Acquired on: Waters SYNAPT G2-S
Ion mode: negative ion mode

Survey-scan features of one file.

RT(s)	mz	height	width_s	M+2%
1010	221.154	1.7e3	227	-
1010	271.227	1.3e3	256	-
1010	950.872	7.9e2	14	-
1010	987.789	7.4e2	133	-
1010	187.097	7.0e2	363	-
1010	128.035	7.0e2	280	-
1010	948.861	5.5e2	32	-
1010	195.066	5.4e2	248	-
1010	873.705	4.3e2	58	-
1010	223.119	4.3e2	58	-
1010	243.178	4.0e2	29	-
1010	598.504	3.4e2	96	-
1010	377.160	3.2e2	274	-
1010	331.190	3.1e2	73	-
1010	171.103	2.8e2	34	-
1013	309.171	4.3e3	350	-
1013	294.950	3.3e3	200	-
1013	877.662	1.9e3	104	-
1013	976.889	8.6e2	11	-
1013	292.948	4.1e2	353	-
1013	461.158	3.0e2	113	-
1013	425.363	2.9e2	78	-
1017	920.711	1.5e3	87	-
1017	964.887	4.9e2	32	-
1017	168.030	3.5e2	70	-
1017	315.195	3.4e2	154	-
1017	979.674	2.9e2	110	-
1017	339.180	2.8e2	29	-
1020	220.146	6.8e2	221	-
1020	281.175	5.9e2	174	-
1020	990.906	5.5e2	29	-
1020	325.165	5.3e2	142	-
1020	277.181	5.0e2	148	-
1020	344.135	4.9e2	361	-
1020	250.145	4.6e2	213	-
1020	966.871	4.2e2	26	-
1020	84.938	2.9e2	87	-
1020	293.141	2.8e2	145	-
1023	932.864	7.8e2	12	-
1023	335.223	6.6e2	376	-
1023	988.792	6.2e2	121	-
1023	381.231	5.6e2	393	-
1023	291.160	5.4e2	242	-
1023	958.881	4.4e2	15	-
1023	227.165	3.8e2	139	-
1023	267.196	3.8e2	361	-
1023	613.395	3.7e2	195	-
1023	198.968	2.8e2	73	-
1023	519.369	2.8e2	76	-
1026	919.709	1.7e3	104	-
1026	723.502	1.2e3	382	-
1026	921.712	7.5e2	95	-
1026	978.901	6.6e2	20	-
1026	249.150	6.6e2	364	-
1030	1004.919	5.2e2	26	-
1030	994.894	4.5e2	15	-
1030	265.951	2.8e2	58	-
1033	946.880	5.3e2	18	-
1033	1059.835	4.6e2	35	-
1033	477.156	3.6e2	207	-
1033	249.977	3.5e2	235	-
1036	379.268	1.2e3	242	-
1036	194.082	4.6e2	309	-
1036	297.020	4.5e2	142	-
1036	1018.939	4.3e2	17	-
1036	922.711	3.4e2	102	-
1036	353.214	3.3e2	58	-
1039	960.895	8.9e2	23	-
1039	270.208	5.4e2	306	-
1039	666.058	3.1e2	151	-
1042	788.978	6.1e2	32	-
1042	1006.936	5.8e2	29	-
1042	295.154	3.5e2	137	-
1042	1032.955	3.0e2	23	-
1042	301.165	2.8e2	20	-
1046	974.909	4.8e2	20	-
1046	989.790	4.1e2	136	-
1046	399.274	2.9e2	43	-
1049	118.924	4.9e2	318	-
1049	349.203	4.1e2	209	-
1049	225.149	3.6e2	165	-
1049	463.309	3.5e2	90	-
1049	351.183	2.8e2	32	-
1052	988.927	5.4e2	12	-
1052	276.961	4.7e2	168	-
1052	195.139	4.6e2	355	-
1052	239.066	4.4e2	55	-
1052	173.082	4.4e2	364	-
1052	282.252	3.3e2	66	-
1052	237.078	3.1e2	239	-
1052	223.098	3.0e2	119	-
1055	310.174	9.6e2	251	-
1055	1034.967	6.6e2	32	-
1055	197.154	4.4e2	356	-
1055	327.255	4.3e2	203	-
1055	143.988	3.8e2	277	-
1055	1078.994	3.4e2	35	-
1055	267.159	3.2e2	55	-
1055	287.186	3.1e2	221	-
1055	321.243	3.0e2	110	-
